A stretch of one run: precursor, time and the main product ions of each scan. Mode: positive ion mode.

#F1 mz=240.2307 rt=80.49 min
[181.092 = 100 | 180.200 = 87 | 182.018 = 85 | 222.257 = 65 | 169.164 = 59 | 166.134 = 31 | 164.215 = 30 | 185.152 = 21 | 154.037 = 20 | 183.235 = 19 | 152.032 = 19 | 206.195 = 11 | 150.192 = 8 | 136.022 = 6]

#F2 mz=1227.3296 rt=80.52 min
[1210.343 = 100 | 1174.467 = 3]

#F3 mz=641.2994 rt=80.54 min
[624.399 = 100 | 267.185 = 47 | 623.307 = 22 | 340.001 = 18 | 249.206 = 8 | 524.612 = 6 | 606.591 = 5 | 469.375 = 3 | 581.674 = 3 | 583.449 = 3]

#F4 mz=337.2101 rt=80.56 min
[319.373 = 100 | 263.222 = 20 | 321.173 = 15 | 137.041 = 14 | 225.206 = 8 | 301.337 = 8 | 169.054 = 8 | 203.179 = 8 | 277.161 = 7 | 289.155 = 7 | 251.235 = 5 | 275.293 = 5 | 262.154 = 5 | 197.987 = 4]

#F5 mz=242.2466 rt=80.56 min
[199.965 = 100 | 196.169 = 34 | 130.159 = 27 | 183.976 = 19 | 156.102 = 17 | 154.160 = 17 | 182.974 = 14 | 181.978 = 10]

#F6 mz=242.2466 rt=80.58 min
[184.186 = 100 | 182.049 = 66 | 196.126 = 32 | 143.190 = 31 | 225.238 = 26 | 183.177 = 25 | 200.056 = 20 | 224.257 = 18 | 86.065 = 12 | 185.075 = 9 | 186.107 = 8]

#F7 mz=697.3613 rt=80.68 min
[323.387 = 100 | 680.465 = 69 | 679.604 = 43 | 580.788 = 40 | 339.953 = 29 | 305.364 = 15 | 552.619 = 6 | 678.224 = 6 | 550.529 = 5 | 311.373 = 5 | 638.463 = 4 | 491.530 = 4 | 599.586 = 4 | 566.517 = 3]

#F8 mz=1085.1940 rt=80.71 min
[1068.396 = 100 | 1067.492 = 66 | 1085.182 = 40 | 1049.408 = 12 | 520.958 = 11 | 806.908 = 10 | 999.814 = 9 | 858.975 = 8 | 581.188 = 7 | 856.544 = 6 | 660.738 = 6 | 663.820 = 6 | 647.660 = 6 | 592.614 = 6]

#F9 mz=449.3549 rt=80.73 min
[290.179 = 100 | 291.196 = 87 | 142.127 = 78 | 309.270 = 41 | 289.119 = 31 | 308.242 = 24 | 143.171 = 23 | 431.477 = 14 | 432.332 = 10 | 391.281 = 10 | 149.066 = 6 | 307.148 = 6 | 389.327 = 5 | 293.089 = 3]

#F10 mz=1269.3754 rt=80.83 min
[1253.543 = 100 | 1252.373 = 9 | 1158.438 = 3]

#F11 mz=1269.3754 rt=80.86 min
[1252.399 = 100 | 1251.716 = 17]

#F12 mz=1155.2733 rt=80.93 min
[1137.450 = 100 | 1138.332 = 64 | 924.656 = 54 | 1078.799 = 47 | 577.030 = 20 | 1100.203 = 18 | 1120.197 = 18 | 412.829 = 15 | 647.948 = 12 | 1019.344 = 12 | 885.509 = 11 | 792.636 = 9 | 578.283 = 9 | 1073.426 = 8]

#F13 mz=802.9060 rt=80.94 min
[802.906 = 100 | 803.270 = 1 | 803.201 = 1 | 803.338 = 1 | 803.138 = 1 | 802.611 = 1]

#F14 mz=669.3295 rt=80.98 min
[652.332 = 100 | 295.234 = 63 | 552.698 = 61 | 339.960 = 29 | 651.707 = 29 | 650.861 = 7 | 311.322 = 6 | 611.181 = 6 | 436.109 = 6 | 139.018 = 5 | 524.623 = 3 | 631.302 = 3 | 295.851 = 3 | 347.362 = 3]

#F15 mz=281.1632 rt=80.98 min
[150.026 = 100 | 151.027 = 98 | 149.023 = 72 | 263.102 = 17 | 146.956 = 16 | 134.829 = 15 | 246.229 = 15 | 224.038 = 14]

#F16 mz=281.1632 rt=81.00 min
[207.089 = 100 | 206.102 = 40 | 205.066 = 22 | 150.142 = 15 | 263.292 = 13 | 264.251 = 13 | 151.069 = 12 | 149.105 = 8 | 235.283 = 5 | 221.252 = 3]

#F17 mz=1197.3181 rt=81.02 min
[1180.322 = 100 | 1179.299 = 82 | 283.233 = 50 | 627.850 = 27 | 1177.254 = 23 | 1125.398 = 22 | 785.237 = 20 | 1166.510 = 20 | 927.151 = 19 | 910.438 = 19 | 1123.686 = 17 | 300.192 = 17 | 594.820 = 17 | 955.297 = 16]

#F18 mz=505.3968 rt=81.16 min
[487.366 = 100 | 488.238 = 71 | 496.871 = 47 | 447.367 = 40 | 486.757 = 32 | 445.728 = 29 | 497.530 = 28 | 436.315 = 25 | 269.314 = 23 | 430.097 = 23 | 478.510 = 22 | 332.307 = 21 | 282.300 = 19 | 197.148 = 19]

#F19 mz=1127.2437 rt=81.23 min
[1110.329 = 100 | 1109.300 = 42 | 1088.207 = 17 | 624.069 = 8 | 1091.208 = 8 | 731.775 = 7 | 571.693 = 7 | 352.192 = 6 | 793.539 = 5 | 1030.466 = 5 | 957.661 = 5 | 909.757 = 5 | 772.837 = 4 | 1070.150 = 4]

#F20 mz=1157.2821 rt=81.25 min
[1140.112 = 100 | 1097.503 = 62 | 1138.933 = 52 | 1121.468 = 49 | 1140.852 = 32 | 581.584 = 27 | 834.777 = 22 | 909.790 = 18 | 966.964 = 12 | 532.693 = 12 | 1111.995 = 10 | 1043.375 = 9 | 563.460 = 7 | 1117.582 = 7]

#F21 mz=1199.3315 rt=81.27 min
[1181.216 = 100 | 1114.609 = 97 | 1182.656 = 75 | 1152.950 = 67 | 1161.360 = 64 | 837.993 = 56 | 830.202 = 47 | 1027.046 = 34 | 742.564 = 32 | 606.698 = 31 | 608.688 = 31 | 1057.135 = 30 | 1138.327 = 29 | 815.103 = 26]

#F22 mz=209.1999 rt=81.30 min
[149.015 = 100 | 191.062 = 75 | 167.085 = 57 | 139.095 = 6 | 190.188 = 6]

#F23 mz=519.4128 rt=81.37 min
[502.165 = 100 | 501.315 = 75 | 461.309 = 51 | 445.391 = 31 | 353.247 = 26 | 483.660 = 23 | 249.102 = 22 | 476.744 = 19 | 343.253 = 15 | 426.283 = 14 | 459.400 = 13 | 435.303 = 13 | 409.294 = 13 | 407.459 = 13]

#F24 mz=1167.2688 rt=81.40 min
[1150.395 = 100 | 1149.348 = 51 | 1137.521 = 40 | 1069.273 = 29 | 459.759 = 27 | 743.846 = 19 | 1119.272 = 17 | 916.006 = 16 | 1076.183 = 16 | 1106.273 = 16 | 1003.465 = 15 | 1118.302 = 13 | 886.840 = 11 | 1132.590 = 10]

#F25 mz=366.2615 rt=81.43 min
[366.267 = 100 | 348.171 = 61 | 349.329 = 37 | 309.073 = 35 | 331.390 = 23 | 340.038 = 16 | 307.898 = 8 | 330.199 = 7 | 282.265 = 6 | 281.350 = 5 | 213.184 = 5 | 202.218 = 4 | 235.295 = 4 | 240.280 = 4]

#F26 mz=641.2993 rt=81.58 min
[624.157 = 100 | 267.291 = 50 | 340.057 = 22 | 622.869 = 16 | 524.731 = 10 | 624.831 = 4]

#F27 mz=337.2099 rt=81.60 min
[319.395 = 100 | 320.280 = 19 | 263.187 = 19 | 109.059 = 19 | 208.249 = 13 | 223.197 = 12 | 183.211 = 12 | 295.848 = 11 | 304.306 = 11 | 245.182 = 8 | 221.266 = 8 | 251.122 = 7 | 177.209 = 6 | 249.019 = 6]

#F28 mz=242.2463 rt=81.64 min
[182.106 = 100 | 184.234 = 80 | 183.084 = 30 | 196.216 = 24 | 224.098 = 17 | 200.089 = 5]

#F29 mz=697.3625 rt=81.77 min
[323.362 = 100 | 680.280 = 81 | 340.078 = 19 | 580.761 = 17 | 678.891 = 16 | 311.370 = 10 | 305.267 = 9 | 552.655 = 8 | 566.622 = 7 | 639.606 = 6 | 661.612 = 5 | 533.334 = 4 | 529.677 = 3]

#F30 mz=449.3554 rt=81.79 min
[291.189 = 100 | 141.110 = 96 | 290.240 = 72 | 142.122 = 52 | 289.286 = 38 | 85.117 = 34 | 308.286 = 26 | 309.184 = 20 | 143.177 = 18 | 431.471 = 18 | 307.291 = 12 | 149.016 = 7 | 101.109 = 5 | 389.245 = 5]

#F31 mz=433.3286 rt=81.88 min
[289.107 = 100 | 275.049 = 97 | 141.188 = 68 | 85.090 = 45 | 307.206 = 28 | 293.149 = 26 | 149.122 = 18 | 99.105 = 18 | 415.511 = 8 | 320.991 = 7 | 416.355 = 5 | 275.913 = 4 | 322.936 = 4 | 167.052 = 4]

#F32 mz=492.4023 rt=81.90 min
[474.469 = 100 | 447.290 = 50 | 475.322 = 47 | 435.503 = 21 | 432.095 = 17 | 175.196 = 17 | 433.333 = 16 | 434.206 = 12 | 484.008 = 11 | 225.017 = 8 | 255.272 = 7 | 393.291 = 6 | 456.184 = 6 | 458.330 = 6]

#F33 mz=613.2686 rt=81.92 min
[596.142 = 100 | 239.195 = 25 | 340.100 = 15 | 358.168 = 9 | 496.674 = 9 | 594.914 = 8 | 557.452 = 7 | 356.137 = 7 | 554.329 = 6 | 355.169 = 6 | 357.112 = 5 | 596.878 = 4 | 525.405 = 4 | 353.331 = 3]

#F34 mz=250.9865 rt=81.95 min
[250.987 = 100 | 241.986 = 66 | 223.976 = 20 | 176.052 = 3 | 167.993 = 2]

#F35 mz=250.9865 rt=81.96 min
[233.125 = 100 | 175.128 = 35 | 195.078 = 30 | 193.098 = 27 | 205.087 = 20 | 191.063 = 15 | 176.073 = 13 | 149.016 = 12 | 173.175 = 9 | 159.063 = 8 | 223.234 = 7 | 153.182 = 7 | 184.163 = 6 | 111.109 = 6]

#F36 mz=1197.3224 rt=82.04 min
[1180.210 = 100 | 440.411 = 70 | 1081.146 = 53 | 616.846 = 46 | 1093.419 = 42 | 1178.666 = 37 | 733.708 = 32 | 1117.366 = 28 | 381.056 = 26 | 807.807 = 21 | 1082.128 = 21 | 926.661 = 20 | 308.770 = 20 | 940.583 = 17]

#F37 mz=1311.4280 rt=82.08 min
[1294.466 = 100 | 1311.432 = 15]

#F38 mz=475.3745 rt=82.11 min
[419.239 = 100 | 289.154 = 71 | 459.295 = 69 | 458.256 = 58 | 457.253 = 58 | 317.300 = 51 | 303.188 = 43 | 335.256 = 41 | 149.096 = 30 | 169.165 = 25 | 418.281 = 19 | 417.321 = 18 | 321.264 = 17 | 390.132 = 17]

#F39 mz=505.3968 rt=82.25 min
[487.497 = 100 | 497.270 = 81 | 488.526 = 68 | 464.379 = 47 | 450.536 = 45 | 447.289 = 43 | 420.299 = 34 | 446.353 = 25 | 430.255 = 24 | 428.209 = 23 | 489.730 = 23 | 407.445 = 22 | 445.398 = 21 | 347.660 = 19]

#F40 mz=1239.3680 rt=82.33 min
[1222.298 = 100 | 1223.329 = 78 | 1168.873 = 38 | 548.699 = 30 | 1092.881 = 29 | 988.576 = 24 | 1195.392 = 17 | 1118.449 = 17 | 328.267 = 15 | 956.365 = 14 | 1166.440 = 14 | 1040.188 = 13 | 1205.588 = 11 | 867.014 = 8]

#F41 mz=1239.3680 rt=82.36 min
[1236.142 = 100 | 1179.453 = 57 | 1222.508 = 54 | 658.611 = 33 | 1226.125 = 33 | 1124.421 = 27 | 1204.548 = 25 | 489.436 = 21 | 1209.494 = 21 | 333.287 = 21 | 856.313 = 18 | 418.352 = 13 | 1149.062 = 13 | 1221.374 = 12]

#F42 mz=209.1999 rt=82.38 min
[149.016 = 100 | 191.049 = 70 | 167.008 = 55 | 182.227 = 7]

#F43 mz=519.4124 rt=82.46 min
[501.343 = 100 | 502.359 = 60 | 459.267 = 60 | 445.362 = 57 | 387.399 = 43 | 461.550 = 32 | 435.272 = 24 | 460.419 = 21 | 484.267 = 19 | 473.377 = 18 | 300.909 = 18 | 179.111 = 17 | 271.109 = 16 | 476.313 = 15]

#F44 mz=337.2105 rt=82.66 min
[319.388 = 100 | 279.174 = 19 | 247.204 = 12 | 309.050 = 12 | 273.178 = 9 | 238.122 = 7 | 135.171 = 7 | 254.091 = 6 | 99.080 = 6 | 218.953 = 6 | 107.990 = 5 | 256.060 = 5 | 209.071 = 4 | 277.332 = 4]

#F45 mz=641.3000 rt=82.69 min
[624.177 = 100 | 267.312 = 45 | 340.034 = 17 | 524.649 = 7 | 249.304 = 7 | 622.832 = 5 | 567.336 = 5 | 510.706 = 4 | 521.890 = 4]

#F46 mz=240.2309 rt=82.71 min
[182.060 = 100 | 181.174 = 89 | 194.244 = 84 | 222.276 = 61 | 141.186 = 34 | 207.202 = 27 | 169.083 = 20 | 166.186 = 17 | 208.194 = 16 | 86.043 = 13 | 203.214 = 12 | 212.222 = 10 | 204.193 = 8 | 154.123 = 7]

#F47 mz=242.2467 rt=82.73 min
[184.174 = 100 | 196.222 = 49 | 143.170 = 38 | 182.040 = 35 | 101.105 = 33 | 183.181 = 23 | 225.215 = 17 | 199.950 = 10 | 180.958 = 9 | 169.091 = 8 | 156.103 = 7 | 207.025 = 3]

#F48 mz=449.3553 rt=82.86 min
[290.233 = 100 | 141.123 = 87 | 291.221 = 82 | 309.155 = 38 | 289.171 = 37 | 308.204 = 33 | 99.137 = 27 | 431.341 = 15 | 143.169 = 14 | 307.150 = 8 | 149.055 = 7 | 389.280 = 6 | 432.234 = 6 | 294.236 = 4]

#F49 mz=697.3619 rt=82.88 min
[323.349 = 100 | 680.402 = 64 | 679.653 = 36 | 339.977 = 22 | 580.689 = 14 | 311.213 = 9 | 305.283 = 9 | 567.426 = 5 | 552.751 = 5 | 566.752 = 5 | 468.419 = 3]

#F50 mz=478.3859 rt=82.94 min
[460.293 = 100 | 461.362 = 90 | 419.156 = 47 | 309.376 = 16 | 443.519 = 16 | 435.484 = 15 | 436.474 = 15 | 421.224 = 14 | 168.085 = 13 | 418.218 = 11 | 357.220 = 11 | 275.279 = 11 | 433.214 = 10 | 462.421 = 10]

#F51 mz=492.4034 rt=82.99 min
[447.354 = 100 | 475.373 = 45 | 270.326 = 29 | 434.113 = 27 | 476.212 = 27 | 465.517 = 25 | 435.018 = 22 | 456.325 = 18 | 299.312 = 15 | 483.407 = 15 | 240.190 = 13 | 351.205 = 13 | 420.239 = 13 | 340.124 = 12]

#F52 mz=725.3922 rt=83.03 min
[608.649 = 100 | 351.364 = 74 | 708.433 = 55 | 666.566 = 40 | 707.737 = 33 | 333.348 = 30 | 627.565 = 25 | 340.039 = 25 | 364.300 = 24 | 706.749 = 14 | 365.255 = 10 | 361.430 = 10 | 667.558 = 7 | 687.026 = 6]

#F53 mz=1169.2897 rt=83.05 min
[1152.005 = 100 | 1110.192 = 18 | 1109.440 = 17 | 554.593 = 16 | 1126.224 = 14 | 1152.800 = 13 | 579.617 = 13 | 985.811 = 11 | 1027.226 = 11 | 1114.286 = 10 | 1139.485 = 9 | 834.922 = 9 | 663.671 = 8 | 592.772 = 7]

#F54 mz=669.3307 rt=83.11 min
[295.270 = 100 | 652.371 = 99 | 552.638 = 42 | 340.029 = 34 | 651.687 = 25 | 283.329 = 12 | 277.285 = 9 | 538.668 = 6 | 650.603 = 5 | 483.384 = 4 | 660.382 = 4 | 437.051 = 3]

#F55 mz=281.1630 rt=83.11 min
[150.026 = 100 | 151.028 = 76 | 149.023 = 51 | 264.238 = 16 | 102.092 = 12 | 221.993 = 12 | 181.083 = 11]

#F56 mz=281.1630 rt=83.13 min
[207.109 = 100 | 206.167 = 45 | 205.098 = 27 | 150.074 = 15 | 151.137 = 11 | 263.249 = 11 | 149.048 = 9 | 264.242 = 7 | 239.224 = 3]

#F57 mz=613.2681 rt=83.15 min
[596.185 = 100 | 239.284 = 25 | 595.356 = 24 | 340.104 = 19 | 357.186 = 16 | 356.182 = 13 | 557.407 = 10 | 496.720 = 8 | 528.206 = 7 | 550.644 = 7 | 359.097 = 6 | 358.231 = 6 | 544.718 = 4 | 284.214 = 4]

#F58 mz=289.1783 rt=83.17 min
[271.240 = 100 | 229.261 = 87 | 106.106 = 75 | 229.979 = 36 | 247.309 = 29 | 273.146 = 27 | 272.188 = 27 | 159.180 = 26 | 97.092 = 12 | 114.020 = 11 | 248.267 = 11 | 105.017 = 11 | 199.217 = 10 | 136.904 = 10]

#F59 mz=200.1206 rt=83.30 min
[158.914 = 100 | 154.182 = 73 | 103.143 = 72 | 183.217 = 44 | 165.052 = 21 | 172.135 = 17 | 113.933 = 15 | 156.858 = 11 | 157.871 = 10 | 99.034 = 10 | 113.116 = 7 | 109.076 = 7]

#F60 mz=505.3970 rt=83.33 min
[487.456 = 100 | 421.327 = 42 | 445.209 = 30 | 488.345 = 29 | 225.098 = 26 | 339.781 = 25 | 496.449 = 24 | 497.479 = 23 | 475.398 = 20 | 263.276 = 15 | 174.144 = 14 | 447.339 = 14 | 369.101 = 12 | 419.797 = 12]

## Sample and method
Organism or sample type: Homo sapiens
Instrument: LTQ Orbitrap Velos
Method: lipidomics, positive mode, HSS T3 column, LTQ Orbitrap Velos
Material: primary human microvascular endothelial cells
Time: 12 h
Extract: MPLEx chloroform phase (lipids)
Treatment: mock infection
Study: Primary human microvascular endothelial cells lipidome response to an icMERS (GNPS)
